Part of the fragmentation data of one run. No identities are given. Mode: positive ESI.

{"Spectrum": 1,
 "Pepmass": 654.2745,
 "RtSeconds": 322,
 "Mz": [120.082, 132.078, 157.057, 166.085, 191.115, 215.111, 232.806, 238.125, 245.111, 253.163, 339.174, 369.683, 384.403, 385.207, 391.171, 404.826, 436.788, 437.195, 438.190, 439.071, 488.886, 494.943],
 "rel": [19, 47, 18, 19, 19, 20, 16, 17, 23, 18, 24, 16, 20, 16, 17, 16, 26, 100, 65, 17, 19, 22]}

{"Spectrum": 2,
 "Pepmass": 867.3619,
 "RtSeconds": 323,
 "Mz": [135.003, 193.016, 205.848, 207.198, 219.786, 298.950, 334.033, 347.943, 348.860, 391.124, 436.867, 437.227, 451.240, 453.167, 454.171, 454.310, 455.169, 477.746, 554.300, 587.114, 734.233, 764.321],
 "rel": [5, 5, 4, 6, 5, 4, 5, 5, 5, 5, 5, 5, 7, 100, 29, 5, 22, 5, 4, 5, 5, 4]}

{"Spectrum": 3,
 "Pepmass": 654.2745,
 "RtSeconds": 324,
 "Mz": [107.964, 117.050, 156.987, 168.981, 175.954, 200.926, 226.942, 234.034, 288.925, 301.882, 326.873, 390.184, 391.163, 437.195, 437.687, 438.195, 439.200, 448.732, 481.975, 518.484, 520.181, 613.439],
 "rel": [20, 15, 16, 22, 22, 18, 19, 22, 15, 13, 15, 15, 14, 100, 20, 46, 17, 22, 14, 13, 13, 14]}

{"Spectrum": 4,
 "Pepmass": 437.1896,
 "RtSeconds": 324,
 "Mz": [105.067, 118.075, 120.081, 130.065, 132.084, 148.883, 149.065, 155.088, 161.025, 175.081, 211.894, 215.145, 236.167, 238.968, 244.099, 258.994, 263.152, 267.965, 309.156, 321.969, 357.064, 437.191],
 "rel": [14, 13, 30, 13, 14, 13, 11, 12, 17, 14, 13, 15, 13, 15, 13, 13, 13, 14, 15, 12, 13, 100]}

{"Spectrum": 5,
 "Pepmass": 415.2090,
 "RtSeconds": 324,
 "Mz": [113.031, 117.074, 119.088, 119.133, 120.082, 123.106, 133.070, 135.080, 135.112, 227.128, 238.037, 249.952, 287.965, 297.259, 318.869, 349.667, 355.175, 357.128, 413.246, 413.287],
 "rel": [29, 46, 100, 9, 31, 27, 25, 86, 10, 20, 24, 41, 17, 36, 29, 14, 21, 33, 30, 36]}

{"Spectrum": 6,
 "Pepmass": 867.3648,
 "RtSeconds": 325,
 "Mz": [136.078, 219.948, 358.152, 410.741, 433.848, 437.204, 438.199, 450.361, 453.172, 455.184, 456.812, 469.296, 503.650, 512.096, 524.817, 635.712, 666.085, 668.805, 685.091, 698.802, 743.810, 842.735],
 "rel": [30, 27, 30, 23, 30, 20, 18, 22, 100, 36, 22, 25, 26, 30, 32, 17, 18, 24, 43, 20, 18, 20]}

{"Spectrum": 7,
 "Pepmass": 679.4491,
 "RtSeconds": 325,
 "Mz": [107.965, 227.074, 271.312, 343.126, 365.945, 374.331, 388.785, 396.808, 411.323, 438.203, 444.244, 446.122, 493.151, 497.940, 534.182, 609.153, 625.820, 641.073, 677.372, 677.448, 677.487, 679.451],
 "rel": [28, 20, 25, 24, 22, 24, 25, 23, 20, 32, 31, 24, 25, 24, 24, 22, 20, 23, 20, 100, 22, 99]}

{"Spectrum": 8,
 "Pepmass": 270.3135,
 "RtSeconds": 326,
 "Mz": [128.953, 156.170, 156.188, 158.193, 159.079],
 "rel": [32, 12, 17, 100, 35]}

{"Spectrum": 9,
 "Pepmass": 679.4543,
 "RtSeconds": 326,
 "Mz": [113.062, 146.963, 175.137, 179.118, 181.076, 221.930, 249.047, 271.945, 278.822, 293.896, 307.050, 352.917, 392.128, 395.945, 428.266, 481.547, 493.142, 494.143, 495.142, 540.883, 577.131, 677.449],
 "rel": [46, 56, 41, 49, 45, 39, 44, 38, 46, 39, 41, 36, 54, 45, 47, 57, 79, 49, 39, 38, 43, 100]}

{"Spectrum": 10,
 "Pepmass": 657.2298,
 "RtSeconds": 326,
 "Mz": [115.084, 118.069, 130.066, 132.987, 144.080, 146.060, 156.086, 158.079, 159.093, 184.074, 185.072, 187.081, 188.072, 200.095, 205.100, 221.119, 304.863, 344.987, 360.110, 360.707, 425.150, 426.157],
 "rel": [21, 18, 20, 18, 20, 27, 21, 28, 23, 22, 17, 19, 100, 18, 31, 19, 18, 20, 18, 18, 42, 28]}

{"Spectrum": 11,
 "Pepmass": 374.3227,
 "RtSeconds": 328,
 "Mz": [96.973, 97.993, 114.958, 194.104, 227.066, 255.232, 256.837, 280.916, 299.040, 316.939, 342.021],
 "rel": [20, 36, 38, 26, 41, 100, 32, 28, 35, 14, 24]}

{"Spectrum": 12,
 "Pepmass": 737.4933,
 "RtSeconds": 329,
 "Mz": [107.964, 158.964, 218.822, 221.039, 313.808, 338.907, 347.706, 375.299, 397.241, 434.201, 494.811, 522.800, 538.308, 577.146, 604.448, 629.426, 630.121, 657.618, 668.776, 673.096, 678.995, 737.503],
 "rel": [5, 6, 5, 6, 6, 6, 6, 5, 5, 5, 5, 5, 5, 5, 6, 5, 7, 6, 5, 5, 5, 100]}

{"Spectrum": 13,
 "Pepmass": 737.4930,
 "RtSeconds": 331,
 "Mz": [109.983, 129.995, 271.175, 294.941, 295.345, 363.263, 379.118, 410.307, 438.196, 485.917, 502.053, 524.845, 542.760, 566.139, 567.338, 576.754, 595.148, 626.713, 663.757, 688.337, 700.557, 737.503],
 "rel": [4, 5, 4, 4, 4, 4, 5, 4, 5, 5, 4, 4, 4, 4, 4, 6, 5, 4, 4, 5, 4, 100]}

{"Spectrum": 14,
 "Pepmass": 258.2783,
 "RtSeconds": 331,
 "Mz": [164.926, 173.102, 216.078, 230.051, 236.948, 240.272, 241.118, 256.203, 256.300],
 "rel": [40, 22, 35, 29, 42, 22, 33, 9, 100]}

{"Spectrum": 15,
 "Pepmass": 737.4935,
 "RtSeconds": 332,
 "Mz": [226.951, 309.072, 334.906, 360.710, 390.797, 400.253, 417.831, 468.857, 524.826, 541.693, 541.911, 565.119, 565.146, 573.112, 624.710, 647.226, 705.638, 712.746, 716.076, 717.520, 735.340, 737.499],
 "rel": [8, 5, 7, 6, 6, 6, 5, 7, 7, 6, 7, 7, 6, 5, 7, 7, 7, 6, 6, 7, 5, 100]}

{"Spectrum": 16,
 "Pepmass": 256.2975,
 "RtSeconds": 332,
 "Mz": [134.107, 148.907, 165.158, 170.974, 199.066, 212.152, 241.971],
 "rel": [85, 48, 83, 39, 58, 100, 74]}

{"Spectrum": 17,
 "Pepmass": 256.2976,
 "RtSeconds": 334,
 "Mz": [101.955, 111.916, 113.885, 129.023, 143.962, 160.911, 179.974, 184.863, 197.082, 200.179, 211.115, 223.123, 238.070, 241.132, 256.300],
 "rel": [72, 38, 27, 43, 39, 47, 54, 53, 42, 48, 46, 37, 44, 23, 100]}

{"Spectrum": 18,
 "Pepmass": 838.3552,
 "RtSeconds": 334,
 "Mz": [159.091, 220.054, 220.938, 245.931, 263.081, 292.917, 301.830, 304.116, 402.174, 424.166, 425.166, 426.167, 435.308, 437.195, 438.195, 504.704, 507.826, 550.707, 636.846, 659.715, 662.801, 808.023],
 "rel": [25, 29, 26, 25, 24, 19, 22, 21, 24, 100, 41, 28, 21, 78, 30, 21, 24, 19, 22, 24, 23, 26]}

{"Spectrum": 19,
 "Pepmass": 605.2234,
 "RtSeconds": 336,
 "Mz": [184.077, 185.069, 189.065, 216.277, 295.091, 313.116, 318.105, 346.359, 376.147, 389.688, 391.179, 412.151, 414.218, 424.161, 436.953, 440.153, 458.160, 459.160, 558.653, 573.274, 595.613, 605.228],
 "rel": [21, 20, 14, 22, 16, 13, 16, 22, 16, 13, 15, 13, 14, 16, 13, 13, 100, 43, 13, 26, 15, 35]}

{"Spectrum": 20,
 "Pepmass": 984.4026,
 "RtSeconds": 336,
 "Mz": [273.104, 291.113, 300.112, 301.101, 302.102, 319.108, 320.115, 384.174, 402.182, 403.185],
 "rel": [10, 11, 7, 9, 6, 10, 5, 6, 100, 38]}

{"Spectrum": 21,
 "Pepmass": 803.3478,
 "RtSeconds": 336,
 "Mz": [273.103, 274.107, 291.115, 292.118, 300.114, 301.099, 319.109, 320.113, 402.182, 403.186, 404.187],
 "rel": [21, 5, 34, 9, 8, 13, 18, 5, 100, 34, 5]}

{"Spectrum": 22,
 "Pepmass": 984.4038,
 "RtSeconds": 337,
 "Mz": [135.003, 234.138, 273.113, 291.106, 292.119, 299.174, 301.109, 305.914, 319.110, 319.143, 390.168, 402.181, 402.343, 403.185, 404.190, 424.157, 450.876, 457.885, 476.064, 795.508, 828.668, 909.349],
 "rel": [39, 39, 43, 31, 57, 35, 30, 36, 59, 37, 28, 100, 46, 89, 53, 34, 35, 30, 32, 31, 31, 35]}

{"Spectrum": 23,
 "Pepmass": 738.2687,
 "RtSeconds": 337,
 "Mz": [180.955, 204.810, 208.929, 225.040, 239.128, 256.040, 287.131, 298.874, 335.172, 337.110, 338.112, 347.879, 404.918, 424.162, 425.168, 426.164, 491.738, 524.844, 567.134, 655.348, 735.508, 736.512],
 "rel": [12, 20, 11, 11, 19, 15, 13, 14, 11, 37, 13, 13, 14, 100, 60, 20, 11, 11, 16, 12, 14, 11]}

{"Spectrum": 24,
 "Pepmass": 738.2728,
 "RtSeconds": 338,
 "Mz": [175.957, 185.086, 199.150, 210.948, 216.037, 265.080, 305.789, 313.148, 323.177, 326.992, 333.015, 337.077, 337.103, 337.194, 355.171, 357.128, 376.167, 424.162, 425.159, 625.840, 729.039, 734.617],
 "rel": [27, 21, 18, 20, 18, 18, 19, 19, 23, 19, 20, 19, 16, 25, 18, 18, 17, 100, 42, 15, 17, 17]}

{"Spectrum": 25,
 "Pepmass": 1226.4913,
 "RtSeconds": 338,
 "Mz": [232.132, 308.114, 355.025, 360.998, 424.166, 424.222, 424.479, 427.171, 437.175, 495.798, 603.787, 610.225, 617.172, 705.141, 835.000, 858.956, 864.273, 889.627, 922.613, 936.101, 1007.812, 1097.003],
 "rel": [14, 15, 18, 14, 100, 16, 15, 12, 19, 15, 12, 13, 13, 16, 16, 15, 17, 12, 12, 13, 12, 13]}

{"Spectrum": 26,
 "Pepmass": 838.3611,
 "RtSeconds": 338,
 "Mz": [157.062, 167.950, 199.038, 221.033, 226.951, 227.059, 311.014, 420.182, 424.162, 425.169, 426.184, 437.191, 438.190, 440.144, 478.957, 489.934, 558.766, 565.168, 636.832, 652.380, 671.825, 808.273],
 "rel": [14, 16, 18, 14, 15, 21, 18, 16, 100, 30, 21, 50, 19, 18, 15, 15, 18, 15, 16, 16, 14, 18]}

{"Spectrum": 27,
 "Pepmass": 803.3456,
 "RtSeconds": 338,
 "Mz": [107.966, 120.084, 274.119, 291.117, 301.103, 301.201, 320.100, 348.875, 361.849, 384.200, 391.171, 402.186, 403.187, 424.176, 490.199, 537.398, 540.351, 546.763, 572.278, 673.209, 678.113, 709.058],
 "rel": [25, 31, 35, 58, 29, 29, 24, 35, 27, 22, 25, 76, 100, 48, 27, 29, 43, 31, 28, 23, 35, 34]}

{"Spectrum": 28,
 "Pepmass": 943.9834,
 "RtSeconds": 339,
 "Mz": [100.945, 226.955, 262.927, 334.932, 372.870, 424.162, 425.112, 425.171, 437.192, 485.175, 549.181, 553.823, 627.195, 640.046, 642.243, 671.856, 691.232, 753.586, 759.454, 770.011, 788.976, 943.979],
 "rel": [35, 38, 31, 36, 29, 75, 33, 100, 39, 29, 29, 30, 28, 34, 33, 32, 30, 28, 28, 31, 36, 35]}

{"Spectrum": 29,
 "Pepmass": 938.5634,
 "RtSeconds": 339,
 "Mz": [226.947, 266.960, 289.684, 327.218, 376.935, 424.165, 424.915, 425.175, 426.163, 426.179, 479.885, 537.370, 537.404, 538.418, 541.878, 571.917, 610.107, 616.411, 690.102, 692.739, 692.996, 701.963],
 "rel": [15, 17, 15, 14, 15, 100, 19, 21, 17, 15, 17, 17, 20, 15, 14, 14, 16, 17, 16, 14, 18, 19]}

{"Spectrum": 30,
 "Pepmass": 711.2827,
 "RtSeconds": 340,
 "Mz": [118.054, 172.981, 213.159, 266.970, 323.164, 364.698, 369.312, 371.836, 382.006, 384.863, 396.400, 403.189, 424.158, 425.108, 425.167, 426.163, 447.077, 448.871, 458.750, 490.966, 505.036, 709.448],
 "rel": [39, 37, 25, 31, 38, 31, 39, 31, 31, 28, 30, 35, 100, 25, 98, 36, 31, 28, 27, 31, 28, 35]}

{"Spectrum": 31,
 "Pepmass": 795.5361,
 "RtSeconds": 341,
 "Mz": [158.964, 283.256, 288.990, 306.879, 343.123, 358.899, 377.148, 420.019, 424.161, 446.938, 474.785, 475.175, 477.142, 509.111, 537.399, 588.775, 589.930, 646.260, 729.400, 733.259, 737.371, 795.543],
 "rel": [14, 9, 9, 10, 9, 9, 10, 9, 12, 11, 11, 10, 9, 9, 9, 13, 11, 9, 9, 11, 10, 100]}

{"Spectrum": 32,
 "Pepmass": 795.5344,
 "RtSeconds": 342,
 "Mz": [217.999, 226.961, 288.925, 306.984, 308.870, 371.158, 385.086, 424.165, 425.170, 456.881, 457.341, 457.477, 484.159, 499.946, 528.092, 531.069, 539.902, 560.824, 565.136, 634.540, 685.384, 731.595],
 "rel": [56, 40, 42, 53, 41, 47, 40, 100, 56, 41, 44, 44, 41, 79, 49, 46, 54, 49, 54, 51, 46, 69]}

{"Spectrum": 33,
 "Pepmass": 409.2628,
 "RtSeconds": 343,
 "Mz": [116.951, 208.938, 214.131, 216.933, 218.946, 219.105, 225.114, 228.842, 247.257, 273.889, 305.107, 321.272, 343.130, 344.134, 345.179, 346.186, 391.215, 407.269],
 "rel": [78, 53, 92, 75, 55, 88, 84, 69, 16, 25, 69, 59, 67, 75, 47, 47, 57, 100]}

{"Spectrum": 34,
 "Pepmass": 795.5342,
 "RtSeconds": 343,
 "Mz": [107.968, 253.185, 270.880, 313.197, 343.148, 361.137, 392.302, 416.871, 423.939, 424.152, 426.821, 493.792, 534.808, 545.493, 564.846, 572.845, 577.331, 655.164, 684.628, 694.925, 784.492, 795.545],
 "rel": [8, 8, 7, 10, 8, 9, 10, 11, 8, 7, 9, 7, 9, 10, 7, 9, 10, 7, 11, 10, 7, 100]}

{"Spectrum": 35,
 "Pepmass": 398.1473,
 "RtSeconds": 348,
 "Mz": [116.928, 117.091, 119.085, 126.153, 160.032, 201.118, 214.784, 230.085, 231.090, 242.076, 244.090, 258.084, 259.074, 273.099, 274.102, 275.108, 291.113, 296.295, 301.105, 319.104, 329.198, 349.173],
 "rel": [33, 34, 29, 31, 23, 33, 18, 70, 29, 32, 29, 48, 35, 56, 24, 24, 100, 76, 27, 22, 33, 21]}

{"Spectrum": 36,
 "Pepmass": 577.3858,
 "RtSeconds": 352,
 "Mz": [134.931, 222.803, 239.134, 240.960, 249.170, 267.953, 288.918, 289.158, 289.934, 291.896, 340.947, 347.776, 355.731, 356.839, 365.931, 382.863, 390.927, 418.026, 437.966, 531.197, 535.697, 575.430],
 "rel": [59, 65, 76, 59, 93, 61, 85, 100, 91, 72, 50, 65, 81, 54, 96, 85, 89, 59, 85, 48, 39, 43]}

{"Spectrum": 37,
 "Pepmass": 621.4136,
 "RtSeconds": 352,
 "Mz": [195.808, 251.020, 253.790, 295.238, 299.911, 327.971, 357.136, 357.162, 358.145, 367.150, 387.178, 408.454, 438.921, 462.805, 478.804, 493.147, 495.000, 504.768, 615.670, 618.315, 619.315, 621.423],
 "rel": [22, 31, 32, 33, 30, 24, 27, 35, 32, 25, 23, 25, 28, 22, 22, 29, 29, 32, 24, 21, 23, 100]}

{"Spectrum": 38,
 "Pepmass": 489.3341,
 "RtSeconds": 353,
 "Mz": [107.966, 114.100, 135.965, 172.986, 198.863, 222.904, 269.251, 284.020, 302.014, 352.240, 365.139, 377.229, 384.145, 401.173, 405.106, 417.164, 419.175, 420.178, 442.200, 486.587, 487.277, 489.335],
 "rel": [12, 18, 17, 11, 13, 19, 21, 18, 13, 14, 16, 11, 15, 14, 14, 13, 16, 17, 15, 17, 13, 100]}

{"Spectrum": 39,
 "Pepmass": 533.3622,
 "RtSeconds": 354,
 "Mz": [135.003, 190.917, 220.911, 230.927, 240.876, 241.959, 296.875, 316.850, 327.845, 331.669, 360.880, 363.346, 364.363, 390.833, 404.978, 428.002, 433.948, 465.124, 467.135, 486.113, 500.284, 530.738],
 "rel": [100, 69, 65, 84, 80, 63, 80, 82, 63, 92, 55, 90, 90, 59, 65, 84, 59, 57, 61, 78, 88, 61]}

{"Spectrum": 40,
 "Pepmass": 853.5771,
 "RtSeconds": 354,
 "Mz": [129.986, 157.809, 158.971, 425.137, 484.864, 486.794, 501.830, 506.818, 537.407, 538.372, 561.116, 622.102, 642.253, 649.714, 653.046, 660.243, 676.031, 739.263, 807.981, 808.069, 809.005, 851.500],
 "rel": [57, 74, 92, 65, 77, 63, 60, 63, 52, 62, 65, 54, 52, 54, 55, 52, 55, 58, 100, 60, 74, 63]}

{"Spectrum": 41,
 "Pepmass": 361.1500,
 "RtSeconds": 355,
 "Mz": [99.046, 108.959, 169.100, 174.931, 206.897, 211.926, 224.839, 226.960, 229.073, 230.083, 242.079, 244.096, 258.082, 264.128, 272.093, 273.101, 274.277, 291.116, 292.114, 301.090, 301.146, 319.111],
 "rel": [29, 26, 20, 20, 25, 30, 23, 29, 20, 36, 47, 48, 46, 22, 22, 100, 20, 63, 21, 26, 23, 29]}

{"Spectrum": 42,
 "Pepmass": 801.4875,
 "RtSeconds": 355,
 "Mz": [112.902, 128.971, 129.991, 234.195, 327.928, 330.000, 340.881, 347.898, 456.970, 470.893, 482.045, 492.068, 513.845, 514.847, 537.396, 538.403, 539.337, 567.294, 685.049, 731.701, 749.014, 801.489],
 "rel": [41, 40, 39, 34, 32, 45, 41, 33, 34, 35, 34, 39, 33, 33, 84, 41, 33, 34, 32, 33, 32, 100]}

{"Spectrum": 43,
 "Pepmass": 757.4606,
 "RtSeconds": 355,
 "Mz": [123.938, 150.998, 155.058, 158.961, 170.100, 215.084, 236.972, 257.137, 287.146, 330.919, 344.144, 416.766, 419.223, 424.152, 442.137, 483.401, 510.381, 511.196, 658.004, 750.382, 753.465, 757.466],
 "rel": [12, 10, 10, 12, 16, 11, 8, 11, 14, 11, 10, 8, 11, 10, 9, 9, 8, 8, 10, 10, 9, 100]}

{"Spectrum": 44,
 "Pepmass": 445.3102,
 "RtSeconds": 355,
 "Mz": [142.082, 158.963, 207.026, 222.972, 262.942, 270.143, 287.037, 287.091, 319.093, 337.115, 346.104, 365.139, 369.822, 419.162, 440.143, 443.326],
 "rel": [100, 77, 93, 79, 81, 86, 86, 65, 77, 86, 56, 63, 12, 58, 23, 49]}

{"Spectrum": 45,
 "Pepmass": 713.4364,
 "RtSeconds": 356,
 "Mz": [135.010, 155.070, 170.087, 192.949, 199.100, 215.093, 227.122, 232.878, 276.930, 287.148, 335.876, 369.181, 375.198, 411.173, 447.350, 464.256, 465.196, 532.739, 558.276, 641.345, 654.552, 713.443],
 "rel": [8, 8, 6, 6, 6, 12, 6, 6, 6, 6, 7, 7, 11, 6, 6, 6, 6, 7, 6, 8, 7, 100]}

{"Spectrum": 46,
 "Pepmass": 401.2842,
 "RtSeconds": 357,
 "Mz": [98.864, 133.065, 217.097, 218.036, 230.091, 239.251, 251.039, 257.101, 258.076, 273.099, 274.112, 275.125, 283.266, 284.275, 291.114, 292.112, 300.173, 301.099, 309.086, 319.114, 320.121, 401.285],
 "rel": [38, 46, 43, 40, 54, 38, 44, 40, 52, 83, 39, 39, 100, 35, 64, 38, 39, 48, 34, 36, 39, 89]}

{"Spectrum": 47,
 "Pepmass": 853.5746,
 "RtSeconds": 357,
 "Mz": [279.966, 308.995, 348.819, 371.166, 408.192, 423.910, 436.938, 470.232, 472.069, 474.060, 487.110, 509.145, 546.172, 584.002, 626.238, 646.749, 648.096, 689.061, 689.197, 773.936, 843.631, 853.582],
 "rel": [26, 26, 36, 38, 28, 23, 28, 30, 29, 30, 28, 27, 26, 28, 24, 24, 25, 26, 27, 24, 24, 100]}

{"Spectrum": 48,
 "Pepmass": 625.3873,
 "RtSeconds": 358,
 "Mz": [111.076, 127.034, 135.010, 140.962, 142.061, 155.065, 171.068, 199.090, 215.094, 232.099, 281.120, 287.104, 287.148, 306.827, 310.905, 371.164, 378.033, 503.217, 519.913, 556.773, 584.142, 625.393],
 "rel": [5, 6, 6, 5, 5, 11, 6, 6, 7, 6, 7, 7, 5, 6, 5, 9, 6, 6, 5, 6, 6, 100]}

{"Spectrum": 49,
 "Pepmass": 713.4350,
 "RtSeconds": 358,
 "Mz": [163.986, 220.938, 243.109, 271.906, 287.162, 288.918, 357.960, 366.810, 371.161, 377.183, 399.923, 406.907, 420.223, 432.904, 439.167, 441.217, 479.274, 565.126, 630.264, 646.375, 711.471, 713.441],
 "rel": [27, 33, 24, 25, 24, 42, 22, 19, 22, 23, 22, 24, 19, 25, 24, 22, 19, 22, 22, 21, 22, 100]}

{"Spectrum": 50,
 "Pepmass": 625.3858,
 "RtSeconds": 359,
 "Mz": [127.038, 128.954, 156.947, 171.064, 199.083, 214.105, 229.104, 233.094, 241.281, 259.126, 281.891, 287.153, 372.182, 375.201, 392.176, 407.192, 513.273, 551.820, 559.788, 622.433, 622.474, 625.393],
 "rel": [6, 6, 6, 14, 6, 6, 8, 6, 7, 6, 6, 6, 11, 6, 6, 7, 6, 6, 6, 7, 7, 100]}

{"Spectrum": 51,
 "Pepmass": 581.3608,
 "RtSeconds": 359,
 "Mz": [127.034, 153.092, 155.070, 158.959, 186.086, 199.089, 200.099, 201.107, 203.085, 238.944, 246.103, 306.830, 316.999, 347.190, 357.144, 365.158, 369.147, 393.178, 443.914, 523.296, 579.510, 581.365],
 "rel": [7, 5, 5, 4, 6, 10, 16, 5, 7, 6, 5, 6, 5, 5, 6, 5, 5, 4, 6, 7, 5, 100]}

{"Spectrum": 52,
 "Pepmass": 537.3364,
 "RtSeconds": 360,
 "Mz": [111.047, 125.055, 127.044, 199.097, 215.093, 261.129, 269.195, 274.096, 281.934, 287.162, 303.153, 343.119, 371.161, 407.152, 425.223, 440.373, 471.684, 481.504, 485.175, 500.262, 505.296, 537.341],
 "rel": [9, 9, 8, 8, 8, 9, 8, 10, 7, 12, 9, 8, 8, 11, 15, 8, 11, 8, 8, 8, 11, 100]}

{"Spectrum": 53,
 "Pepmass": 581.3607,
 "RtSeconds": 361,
 "Mz": [156.071, 186.083, 227.122, 234.040, 243.109, 262.107, 270.061, 300.884, 315.841, 325.263, 357.158, 371.161, 405.158, 412.070, 415.309, 424.928, 429.350, 477.546, 538.229, 568.927, 579.332, 581.369],
 "rel": [10, 15, 18, 14, 11, 12, 14, 10, 10, 13, 9, 15, 11, 11, 13, 12, 12, 18, 14, 12, 13, 100]}

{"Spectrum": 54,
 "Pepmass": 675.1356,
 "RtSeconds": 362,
 "Mz": [143.142, 163.009, 176.086, 248.115, 281.129, 316.255, 334.134, 341.072, 342.078, 343.137, 355.029, 356.001, 356.921, 357.052, 357.147, 358.057, 359.056, 359.230, 361.177, 361.240, 362.235, 393.189],
 "rel": [10, 9, 11, 11, 9, 9, 9, 9, 10, 9, 13, 8, 9, 100, 48, 34, 15, 10, 12, 8, 8, 9]}

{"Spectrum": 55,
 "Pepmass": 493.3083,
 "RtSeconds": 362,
 "Mz": [155.070, 173.049, 173.080, 177.160, 197.060, 210.913, 225.056, 254.717, 272.099, 295.998, 304.301, 333.066, 357.043, 405.154, 421.223, 430.451, 432.671, 446.138, 457.557, 469.090, 491.283, 493.308],
 "rel": [18, 17, 27, 20, 19, 17, 55, 17, 16, 16, 17, 16, 17, 19, 26, 17, 17, 19, 17, 16, 19, 100]}

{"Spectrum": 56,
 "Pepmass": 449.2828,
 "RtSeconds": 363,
 "Mz": [168.051, 208.035, 209.004, 215.096, 217.954, 260.011, 277.013, 296.022, 299.029, 319.089, 323.087, 323.882, 341.072, 344.059, 345.419, 351.128, 375.063, 404.349, 405.162, 419.162, 420.173, 444.177],
 "rel": [98, 60, 73, 73, 85, 65, 58, 68, 55, 55, 74, 65, 61, 65, 56, 58, 66, 100, 55, 61, 56, 77]}

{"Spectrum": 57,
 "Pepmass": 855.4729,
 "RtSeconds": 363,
 "Mz": [156.955, 209.076, 226.954, 274.007, 280.346, 291.889, 299.019, 299.263, 306.987, 310.866, 342.945, 354.831, 355.156, 372.168, 373.200, 443.741, 518.761, 523.381, 537.394, 538.399, 539.744, 563.008],
 "rel": [10, 7, 7, 7, 7, 9, 7, 7, 8, 9, 7, 7, 7, 11, 11, 10, 7, 7, 100, 54, 10, 8]}

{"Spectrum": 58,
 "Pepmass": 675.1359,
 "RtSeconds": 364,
 "Mz": [191.159, 268.119, 277.945, 288.262, 292.897, 298.211, 304.325, 311.077, 335.989, 341.091, 355.161, 357.053, 357.149, 358.058, 358.151, 358.740, 359.053, 359.155, 360.059, 361.066, 361.244, 557.637],
 "rel": [11, 9, 9, 12, 8, 8, 9, 10, 9, 14, 9, 100, 51, 22, 18, 9, 33, 11, 9, 9, 18, 10]}

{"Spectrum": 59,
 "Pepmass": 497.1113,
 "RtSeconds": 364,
 "Mz": [148.880, 182.098, 182.918, 183.048, 197.053, 198.062, 225.054, 226.065, 256.222, 257.261, 262.978, 263.001, 281.009, 282.020, 299.024, 317.039, 419.171, 420.182, 450.137, 451.088, 469.094, 471.109],
 "rel": [14, 14, 14, 10, 16, 13, 100, 17, 12, 11, 11, 11, 13, 15, 30, 14, 12, 13, 11, 17, 11, 11]}

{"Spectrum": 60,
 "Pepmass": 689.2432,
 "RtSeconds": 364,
 "Mz": [221.186, 224.813, 224.968, 225.054, 226.065, 246.034, 251.983, 260.949, 288.993, 341.095, 342.083, 348.091, 359.238, 360.196, 367.123, 368.119, 371.162, 372.171, 373.235, 389.162, 389.194, 390.181],
 "rel": [14, 10, 10, 19, 14, 10, 11, 10, 10, 13, 11, 12, 10, 12, 11, 11, 100, 19, 12, 17, 10, 12]}

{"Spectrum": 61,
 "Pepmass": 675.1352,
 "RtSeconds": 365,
 "Mz": [226.068, 236.966, 248.175, 324.327, 329.158, 333.200, 353.063, 357.054, 357.148, 358.062, 359.053, 359.230, 360.042, 367.096, 370.069, 391.845, 421.243, 503.186, 504.298, 506.943, 587.751, 607.514],
 "rel": [37, 23, 25, 39, 21, 20, 25, 100, 49, 68, 30, 28, 20, 21, 30, 21, 24, 25, 20, 21, 24, 32]}

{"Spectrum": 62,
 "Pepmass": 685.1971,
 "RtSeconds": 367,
 "Mz": [127.862, 146.983, 237.080, 312.138, 321.159, 329.845, 331.173, 341.006, 341.080, 342.084, 343.087, 364.273, 365.136, 367.120, 368.116, 371.162, 374.232, 389.100, 390.216, 510.117, 513.192, 604.369],
 "rel": [10, 6, 9, 7, 6, 10, 8, 6, 100, 19, 7, 9, 16, 53, 16, 12, 8, 7, 7, 8, 7, 7]}

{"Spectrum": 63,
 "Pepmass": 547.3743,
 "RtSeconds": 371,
 "Mz": [156.163, 162.047, 225.060, 226.065, 238.802, 246.862, 249.930, 274.063, 284.943, 324.255, 369.128, 371.165, 373.004, 382.057, 386.892, 441.158, 474.814, 481.141, 482.403, 498.371, 542.652, 545.126],
 "rel": [77, 79, 100, 86, 46, 65, 81, 56, 60, 54, 63, 75, 88, 49, 58, 93, 75, 47, 58, 67, 74, 67]}

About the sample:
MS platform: maXis
Method: Bruker maXis qTOF, positive ESI, C18 reversed phase LC-MS/MS
Run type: standard
Data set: NIH Natural Products Library
MassIVE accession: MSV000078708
